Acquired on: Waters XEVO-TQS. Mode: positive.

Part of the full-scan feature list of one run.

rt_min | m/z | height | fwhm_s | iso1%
5.08 | 55.873 | 1.3e7 | 12 | -
5.08 | 56.129 | 1.3e7 | 12 | -
5.08 | 55.809 | 1.2e7 | 14 | -
5.08 | 60.420 | 7.4e6 | 18 | -
5.08 | 55.552 | 7.2e6 | 16 | -
5.08 | 163.721 | 6.9e6 | 20 | -
5.08 | 58.370 | 6.6e6 | 12 | -
5.08 | 172.750 | 6.0e6 | 96 | -
5.08 | 163.657 | 5.5e6 | 41 | -
5.08 | 221.995 | 5.1e6 | 10 | -
5.08 | 179.666 | 4.7e6 | 18 | -
5.08 | 453.851 | 4.5e6 | 86 | -
5.08 | 129.011 | 4.3e6 | 69 | -
5.08 | 221.931 | 4.3e6 | 10 | -
5.08 | 234.418 | 4.1e6 | 14 | -
5.08 | 110.759 | 3.9e6 | 90 | -
5.08 | 74.126 | 3.9e6 | 12 | -
5.08 | 187.991 | 3.6e6 | 18 | -
5.08 | 128.626 | 3.6e6 | 12 | -
5.08 | 222.123 | 3.5e6 | 10 | -
5.08 | 143.996 | 3.4e6 | 12 | -
5.08 | 337.255 | 3.3e6 | 94 | -
5.08 | 279.690 | 3.2e6 | 12 | -
5.11 | 270.405 | 4.7e6 | 69 | -
5.11 | 199.390 | 3.5e6 | 49 | -
5.11 | 110.823 | 3.3e6 | 24 | -
5.11 | 183.637 | 3.0e6 | 35 | -
5.11 | 124.848 | 2.6e6 | 14 | -
5.11 | 195.420 | 2.6e6 | 20 | -
5.15 | 267.652 | 9.2e6 | 88 | -
5.18 | 236.211 | 9.1e6 | 100 | -
5.18 | 235.442 | 6.6e6 | 69 | -
5.18 | 139.642 | 6.3e6 | 10 | -
5.18 | 139.962 | 5.6e6 | 12 | -
5.18 | 278.538 | 4.8e6 | 14 | -
5.22 | 269.765 | 7.4e6 | 96 | -
5.22 | 267.588 | 6.7e6 | 106 | -
5.22 | 140.026 | 6.2e6 | 14 | -
5.22 | 139.898 | 6.0e6 | 10 | -
5.22 | 139.834 | 6.0e6 | 8 | -
5.22 | 140.090 | 5.5e6 | 12 | -
5.22 | 139.706 | 4.8e6 | 8 | -
5.22 | 139.513 | 4.1e6 | 8 | -
5.22 | 140.282 | 4.1e6 | 14 | -
5.22 | 140.218 | 4.0e6 | 14 | -
5.22 | 143.804 | 3.2e6 | 20 | -
5.22 | 194.907 | 3.0e6 | 14 | -
5.22 | 452.827 | 2.7e6 | 10 | -
5.22 | 279.946 | 2.5e6 | 12 | -
5.25 | 251.195 | 3.4e6 | 8 | -
5.25 | 194.843 | 3.2e6 | 10 | -
5.25 | 127.602 | 2.9e6 | 10 | -
5.25 | 195.099 | 2.8e6 | 39 | -
5.25 | 358.705 | 2.8e6 | 10 | -
5.32 | 234.162 | 9.9e6 | 110 | -
5.32 | 149.696 | 3.6e6 | 29 | -
5.32 | 143.868 | 3.4e6 | 31 | -
5.32 | 237.748 | 3.2e6 | 24 | -
5.35 | 55.616 | 1.2e7 | 18 | -
5.35 | 268.420 | 1.0e7 | 14 | -
5.35 | 279.370 | 9.2e6 | 194 | -
5.35 | 279.498 | 9.1e6 | 77 | -
5.35 | 226.862 | 7.2e6 | 73 | -
5.35 | 144.060 | 6.0e6 | 33 | -
5.35 | 236.403 | 5.0e6 | 59 | -
5.35 | 74.190 | 4.7e6 | 31 | -
5.35 | 209.316 | 4.5e6 | 16 | -
5.35 | 336.871 | 4.3e6 | 24 | -
5.35 | 143.484 | 4.3e6 | 37 | -
5.35 | 142.844 | 3.8e6 | 69 | -
5.35 | 237.620 | 3.5e6 | 20 | -
5.35 | 149.760 | 3.3e6 | 47 | -
5.39 | 58.947 | 5.4e7 | 14 | -
5.39 | 59.075 | 5.1e7 | 14 | -
5.39 | 58.627 | 3.8e7 | 14 | -
5.39 | 59.395 | 2.7e7 | 14 | -
5.39 | 59.844 | 2.2e7 | 14 | -
5.39 | 60.036 | 2.1e7 | 14 | -
5.39 | 59.779 | 2.0e7 | 16 | -
5.39 | 268.164 | 1.5e7 | 12 | -
5.39 | 60.292 | 1.5e7 | 14 | -
5.39 | 268.036 | 1.4e7 | 12 | -
5.39 | 56.065 | 1.4e7 | 14 | -
5.39 | 268.100 | 1.4e7 | 20 | -
5.39 | 56.001 | 1.4e7 | 14 | -
5.39 | 267.972 | 1.4e7 | 24 | -
5.39 | 268.548 | 1.3e7 | 8 | -
5.39 | 268.292 | 1.3e7 | 12 | -
5.39 | 59.523 | 1.3e7 | 14 | -
5.39 | 268.228 | 1.3e7 | 14 | -
5.39 | 268.356 | 1.2e7 | 14 | -
5.39 | 58.434 | 1.1e7 | 14 | -
5.39 | 267.844 | 1.1e7 | 82 | -
5.39 | 236.083 | 1.0e7 | 106 | -
5.39 | 267.780 | 1.0e7 | 43 | -
5.39 | 55.552 | 1.0e7 | 14 | -
5.39 | 268.484 | 9.5e6 | 10 | -
5.39 | 268.612 | 8.1e6 | 10 | -
5.39 | 268.676 | 7.0e6 | 12 | -
5.39 | 55.488 | 6.8e6 | 16 | -
5.39 | 82.964 | 6.7e6 | 12 | -
5.39 | 269.829 | 6.4e6 | 106 | -
5.39 | 83.156 | 6.4e6 | 12 | -
5.39 | 162.440 | 6.3e6 | 41 | -
5.39 | 83.220 | 5.7e6 | 10 | -
5.39 | 58.306 | 5.4e6 | 10 | -
5.39 | 209.444 | 5.2e6 | 12 | -
5.39 | 221.803 | 5.1e6 | 8 | -
5.39 | 209.380 | 4.9e6 | 16 | -
5.39 | 208.996 | 4.9e6 | 8 | -
5.39 | 209.124 | 4.8e6 | 10 | -
5.39 | 222.123 | 4.7e6 | 10 | -
5.39 | 208.932 | 4.5e6 | 16 | -
5.39 | 269.445 | 4.5e6 | 77 | -
5.39 | 269.381 | 4.3e6 | 24 | -
5.39 | 58.242 | 4.3e6 | 8 | -
5.39 | 189.208 | 4.0e6 | 22 | -
5.39 | 162.504 | 3.6e6 | 10 | -
5.39 | 270.469 | 3.4e6 | 27 | -
5.39 | 208.803 | 3.3e6 | 12 | -
5.39 | 128.626 | 3.1e6 | 20 | -
5.39 | 208.867 | 3.0e6 | 16 | -
5.39 | 130.163 | 3.0e6 | 14 | -
5.42 | 58.755 | 4.8e7 | 14 | -
5.42 | 58.563 | 3.2e7 | 14 | -
5.42 | 59.908 | 2.0e7 | 14 | -
5.42 | 147.519 | 1.4e7 | 16 | -
5.42 | 267.908 | 1.3e7 | 14 | -
5.42 | 144.252 | 1.3e7 | 12 | -
5.42 | 56.257 | 1.2e7 | 16 | -
5.42 | 179.602 | 8.8e6 | 16 | -
5.42 | 147.839 | 7.0e6 | 57 | -
5.42 | 144.124 | 7.0e6 | 14 | -
5.42 | 236.339 | 6.8e6 | 77 | -
5.42 | 269.637 | 5.6e6 | 92 | -
5.42 | 269.573 | 5.3e6 | 92 | -
5.42 | 222.251 | 5.3e6 | 14 | -
5.42 | 128.498 | 5.1e6 | 39 | -
5.42 | 82.772 | 4.9e6 | 14 | -
5.42 | 178.257 | 4.5e6 | 45 | -
5.42 | 198.942 | 4.2e6 | 14 | -
5.42 | 285.197 | 4.2e6 | 29 | -
5.42 | 279.818 | 4.1e6 | 24 | -
5.42 | 150.400 | 3.9e6 | 10 | -
5.42 | 74.318 | 3.9e6 | 29 | -
5.42 | 82.580 | 3.8e6 | 10 | -
5.42 | 198.878 | 3.7e6 | 16 | -
5.42 | 73.869 | 3.7e6 | 14 | -
5.42 | 336.743 | 3.2e6 | 22 | -
5.42 | 172.622 | 2.8e6 | 18 | -
5.45 | 59.139 | 5.4e7 | 16 | -
5.45 | 58.883 | 5.4e7 | 14 | -
5.45 | 145.469 | 4.9e7 | 16 | -
5.45 | 59.203 | 4.6e7 | 14 | -
5.45 | 59.331 | 4.1e7 | 14 | -
5.45 | 147.454 | 2.4e7 | 16 | -
5.45 | 59.972 | 2.2e7 | 14 | -
5.45 | 145.533 | 2.1e7 | 16 | -
5.45 | 60.100 | 2.1e7 | 16 | -
5.45 | 58.499 | 1.9e7 | 14 | -
5.45 | 60.164 | 1.8e7 | 14 | -
5.45 | 59.715 | 1.8e7 | 16 | -
5.45 | 144.316 | 1.8e7 | 14 | -
5.45 | 59.651 | 1.6e7 | 16 | -
5.45 | 55.873 | 1.5e7 | 16 | -
5.45 | 59.459 | 1.5e7 | 12 | -
5.45 | 55.745 | 1.4e7 | 14 | -
5.45 | 55.937 | 1.4e7 | 14 | -
5.45 | 60.356 | 1.4e7 | 14 | -
5.45 | 56.193 | 1.4e7 | 16 | -
5.45 | 55.809 | 1.4e7 | 14 | -
5.45 | 55.681 | 1.2e7 | 14 | -
5.45 | 56.321 | 1.2e7 | 18 | -
5.45 | 144.188 | 8.0e6 | 14 | -
5.45 | 269.957 | 7.4e6 | 108 | -
5.45 | 269.893 | 7.0e6 | 55 | -
5.45 | 270.341 | 6.6e6 | 82 | -
5.45 | 184.213 | 6.4e6 | 75 | -
5.45 | 83.092 | 5.9e6 | 16 | -
5.45 | 269.509 | 5.7e6 | 53 | -
5.45 | 82.900 | 5.6e6 | 12 | -
5.45 | 142.780 | 5.3e6 | 47 | -
5.45 | 143.356 | 5.0e6 | 31 | -
5.45 | 184.469 | 4.9e6 | 20 | -
5.45 | 184.149 | 4.9e6 | 86 | -
5.45 | 82.708 | 4.6e6 | 10 | -
5.45 | 234.418 | 4.2e6 | 24 | -
5.45 | 143.420 | 4.2e6 | 14 | -
5.45 | 222.059 | 4.1e6 | 8 | -
5.45 | 222.379 | 4.1e6 | 8 | -
5.45 | 73.805 | 4.1e6 | 33 | -
5.45 | 148.351 | 4.0e6 | 14 | -
5.45 | 183.701 | 3.9e6 | 82 | -
5.45 | 266.051 | 3.4e6 | 33 | -
5.45 | 143.932 | 2.6e6 | 10 | -
5.45 | 139.321 | 2.6e6 | 16 | -
5.49 | 234.034 | 1.1e7 | 102 | -
5.49 | 234.226 | 1.0e7 | 94 | -
5.49 | 73.998 | 5.0e6 | 41 | -
5.49 | 142.651 | 4.9e6 | 31 | -
5.49 | 279.690 | 4.0e6 | 14 | -
5.49 | 238.132 | 3.8e6 | 53 | -
5.49 | 337.063 | 3.2e6 | 37 | -
5.49 | 336.679 | 2.5e6 | 12 | -
5.52 | 238.068 | 4.0e6 | 33 | -
5.56 | 235.699 | 8.4e6 | 108 | -
5.56 | 270.085 | 6.8e6 | 75 | -
5.56 | 140.026 | 4.7e6 | 8 | -
5.56 | 223.276 | 4.3e6 | 10 | -
5.56 | 285.069 | 3.6e6 | 10 | -
5.56 | 285.133 | 3.5e6 | 14 | -
5.56 | 189.016 | 2.9e6 | 37 | -
5.59 | 217.192 | 1.4e7 | 12 | -
5.59 | 217.064 | 1.4e7 | 12 | -
5.59 | 217.000 | 1.4e7 | 12 | -
5.59 | 217.256 | 1.3e7 | 12 | -
5.59 | 216.808 | 1.2e7 | 10 | -
5.59 | 216.936 | 1.2e7 | 14 | -
5.59 | 217.320 | 1.2e7 | 12 | -
5.59 | 217.448 | 1.2e7 | 14 | -
5.59 | 217.128 | 1.1e7 | 14 | -
5.59 | 217.384 | 9.9e6 | 16 | -
5.59 | 217.512 | 9.3e6 | 14 | -
5.59 | 216.680 | 9.0e6 | 14 | -
5.59 | 216.744 | 8.8e6 | 10 | -
5.59 | 139.834 | 5.3e6 | 8 | -
5.59 | 139.962 | 5.3e6 | 10 | -
5.59 | 140.090 | 5.2e6 | 8 | -
5.59 | 140.154 | 5.1e6 | 8 | -
5.59 | 337.127 | 4.1e6 | 35 | -
5.59 | 139.898 | 4.1e6 | 8 | -
5.59 | 139.449 | 3.6e6 | 20 | -
5.62 | 236.147 | 1.1e7 | 96 | -
5.62 | 228.014 | 7.1e6 | 10 | -
5.62 | 228.206 | 7.0e6 | 14 | -
5.62 | 228.078 | 6.6e6 | 8 | -
5.62 | 228.270 | 6.4e6 | 8 | -
5.62 | 227.950 | 6.2e6 | 8 | -
5.62 | 227.822 | 6.0e6 | 12 | -
5.62 | 227.758 | 5.2e6 | 16 | -
5.62 | 184.021 | 4.8e6 | 75 | -
5.62 | 139.577 | 4.7e6 | 8 | -
5.62 | 140.218 | 4.7e6 | 12 | -
5.62 | 226.670 | 4.4e6 | 69 | -
5.62 | 188.888 | 3.5e6 | 14 | -
5.66 | 235.763 | 9.6e6 | 106 | -
5.66 | 267.716 | 7.9e6 | 100 | -
5.66 | 235.507 | 7.5e6 | 104 | -
5.66 | 228.142 | 6.8e6 | 8 | -
5.66 | 227.694 | 4.7e6 | 24 | -
5.69 | 236.019 | 9.9e6 | 100 | -
5.69 | 111.143 | 5.4e6 | 29 | -
5.69 | 127.666 | 3.6e6 | 31 | -
5.73 | 277.065 | 9.3e7 | 8 | -
5.73 | 277.449 | 9.1e7 | 8 | -
5.73 | 220.586 | 9.0e7 | 8 | -
5.73 | 276.937 | 8.1e7 | 8 | -
5.73 | 220.650 | 6.9e7 | 8 | -
5.73 | 218.537 | 5.2e7 | 8 | -
5.73 | 220.714 | 4.2e7 | 8 | -
5.73 | 218.473 | 3.1e7 | 8 | -
5.73 | 220.778 | 2.7e7 | 8 | -
5.73 | 277.897 | 2.3e7 | 8 | -
5.73 | 278.025 | 2.0e7 | 12 | -
5.73 | 276.681 | 2.0e7 | 12 | -
5.73 | 278.346 | 1.8e7 | 8 | -
5.73 | 278.666 | 1.7e7 | 10 | -
5.73 | 278.602 | 1.6e7 | 10 | -
5.73 | 278.410 | 1.6e7 | 8 | -
5.73 | 278.538 | 1.4e7 | 12 | -
5.73 | 59.587 | 1.4e7 | 14 | -
5.73 | 218.345 | 1.4e7 | 14 | -
5.73 | 278.730 | 1.3e7 | 24 | -
5.73 | 278.794 | 1.0e7 | 63 | -
5.73 | 58.306 | 6.7e6 | 10 | -
5.73 | 149.952 | 3.8e6 | 75 | -
5.76 | 277.257 | 9.3e7 | 8 | -
5.76 | 277.321 | 9.2e7 | 8 | -
5.76 | 277.193 | 8.7e7 | 8 | -
5.76 | 277.129 | 8.6e7 | 8 | -
5.76 | 277.385 | 8.2e7 | 8 | -
5.76 | 277.001 | 8.0e7 | 8 | -
5.76 | 277.513 | 7.8e7 | 8 | -
5.76 | 277.641 | 7.1e7 | 8 | -
5.76 | 277.577 | 6.8e7 | 8 | -
5.76 | 59.011 | 6.2e7 | 14 | -
5.76 | 276.873 | 6.2e7 | 8 | -
5.76 | 59.139 | 6.0e7 | 14 | -
5.76 | 58.947 | 5.8e7 | 14 | -
5.76 | 277.705 | 5.8e7 | 8 | -
5.76 | 59.075 | 5.7e7 | 16 | -
5.76 | 58.883 | 5.7e7 | 14 | -
5.76 | 276.809 | 5.5e7 | 8 | -
5.76 | 58.755 | 5.4e7 | 14 | -
5.76 | 58.819 | 5.3e7 | 14 | -
5.76 | 59.203 | 5.1e7 | 14 | -
5.76 | 59.331 | 4.9e7 | 14 | -
5.76 | 58.691 | 4.9e7 | 14 | -
5.76 | 277.769 | 4.8e7 | 8 | -
5.76 | 59.267 | 4.7e7 | 14 | -
5.76 | 276.745 | 4.0e7 | 8 | -
5.76 | 58.563 | 3.4e7 | 14 | -
5.76 | 277.833 | 2.8e7 | 8 | -
5.76 | 58.499 | 2.1e7 | 14 | -
5.76 | 60.036 | 2.0e7 | 14 | -
5.76 | 144.316 | 1.9e7 | 14 | -
5.76 | 55.937 | 1.7e7 | 14 | -
5.76 | 277.961 | 1.6e7 | 8 | -
5.76 | 60.164 | 1.6e7 | 18 | -
5.76 | 56.129 | 1.5e7 | 16 | -
5.76 | 147.519 | 1.5e7 | 16 | -
5.76 | 278.282 | 1.5e7 | 12 | -
5.76 | 60.292 | 1.4e7 | 14 | -
5.76 | 58.434 | 1.4e7 | 12 | -
5.76 | 60.356 | 1.4e7 | 14 | -
5.76 | 278.089 | 1.4e7 | 8 | -
5.76 | 278.474 | 1.3e7 | 8 | -
5.76 | 59.459 | 1.3e7 | 14 | -
5.76 | 278.858 | 1.1e7 | 90 | -
5.76 | 59.523 | 1.1e7 | 14 | -
5.76 | 278.922 | 9.8e6 | 157 | -
5.76 | 83.092 | 9.2e6 | 12 | -
5.76 | 83.028 | 8.4e6 | 14 | -
5.76 | 279.562 | 6.2e6 | 57 | -
5.76 | 82.644 | 5.8e6 | 12 | -
5.76 | 279.626 | 4.8e6 | 126 | -
5.76 | 143.036 | 4.7e6 | 71 | -
5.76 | 111.015 | 4.1e6 | 31 | -
5.79 | 145.469 | 5.4e7 | 14 | -
5.79 | 56.065 | 1.8e7 | 14 | -
5.79 | 145.789 | 1.5e7 | 18 | -
5.79 | 56.321 | 1.5e7 | 14 | -
5.79 | 55.873 | 1.5e7 | 16 | -
5.79 | 144.252 | 1.4e7 | 14 | -
5.79 | 83.220 | 6.6e6 | 10 | -
5.79 | 144.060 | 6.3e6 | 10 | -
5.79 | 150.016 | 4.9e6 | 61 | -
5.79 | 143.996 | 4.5e6 | 33 | -
5.79 | 222.123 | 4.4e6 | 8 | -
5.79 | 222.315 | 4.3e6 | 8 | -
5.79 | 73.805 | 3.7e6 | 14 | -
5.83 | 59.395 | 3.1e7 | 14 | -
5.83 | 147.454 | 3.0e7 | 14 | -
5.83 | 59.908 | 2.1e7 | 14 | -
5.83 | 60.100 | 1.9e7 | 14 | -
5.83 | 55.809 | 1.7e7 | 14 | -
5.83 | 56.193 | 1.5e7 | 14 | -
5.83 | 146.046 | 1.5e7 | 22 | -
5.83 | 56.257 | 1.3e7 | 14 | -
5.83 | 55.681 | 1.3e7 | 16 | -
5.83 | 55.488 | 8.7e6 | 12 | -
5.83 | 144.124 | 7.6e6 | 12 | -
5.83 | 83.348 | 7.5e6 | 10 | -
5.83 | 82.964 | 7.0e6 | 10 | -
5.83 | 83.412 | 5.5e6 | 10 | -
5.83 | 351.982 | 5.3e6 | 14 | -
5.83 | 143.164 | 5.2e6 | 37 | -
5.83 | 143.420 | 5.1e6 | 12 | -
5.83 | 74.062 | 4.7e6 | 53 | -
5.83 | 74.126 | 4.7e6 | 37 | -
5.83 | 142.844 | 4.1e6 | 22 | -
5.83 | 236.403 | 4.0e6 | 16 | -
5.86 | 270.277 | 5.9e6 | 108 | -
5.86 | 184.405 | 5.5e6 | 51 | -
5.86 | 128.498 | 5.4e6 | 31 | -
5.86 | 142.972 | 5.3e6 | 39 | -
5.86 | 150.144 | 5.2e6 | 51 | -
5.86 | 143.228 | 5.1e6 | 82 | -
5.86 | 183.765 | 4.9e6 | 43 | -
5.86 | 183.829 | 3.8e6 | 8 | -
5.90 | 270.213 | 6.2e6 | 110 | -
5.90 | 267.524 | 5.7e6 | 108 | -
5.93 | 233.906 | 1.2e7 | 104 | -
5.93 | 279.114 | 1.1e7 | 265 | -
5.93 | 270.021 | 7.8e6 | 100 | -
5.93 | 270.085 | 7.1e6 | 22 | -
5.93 | 267.460 | 6.9e6 | 65 | -
5.93 | 139.706 | 5.8e6 | 8 | -
5.96 | 326.946 | 3.8e7 | 8 | -
5.96 | 326.882 | 3.7e7 | 8 | -
5.96 | 329.059 | 3.7e7 | 8 | -
5.96 | 327.010 | 3.5e7 | 8 | -
5.96 | 329.123 | 3.5e7 | 6 | -
5.96 | 327.074 | 3.5e7 | 8 | -
5.96 | 326.818 | 3.4e7 | 8 | -
5.96 | 328.867 | 3.3e7 | 12 | -
5.96 | 327.202 | 3.3e7 | 8 | -
5.96 | 328.931 | 3.3e7 | 8 | -
5.96 | 328.995 | 3.2e7 | 8 | -
5.96 | 327.138 | 3.2e7 | 8 | -
5.96 | 326.754 | 3.2e7 | 10 | -
5.96 | 329.251 | 3.2e7 | 8 | -
5.96 | 327.266 | 3.1e7 | 8 | -
5.96 | 328.803 | 3.1e7 | 10 | -
5.96 | 328.739 | 3.1e7 | 14 | -
5.96 | 329.315 | 2.8e7 | 6 | -
5.96 | 326.562 | 2.7e7 | 6 | -
5.96 | 328.611 | 2.7e7 | 6 | -
5.96 | 326.690 | 2.6e7 | 8 | -
5.96 | 326.626 | 2.6e7 | 8 | -
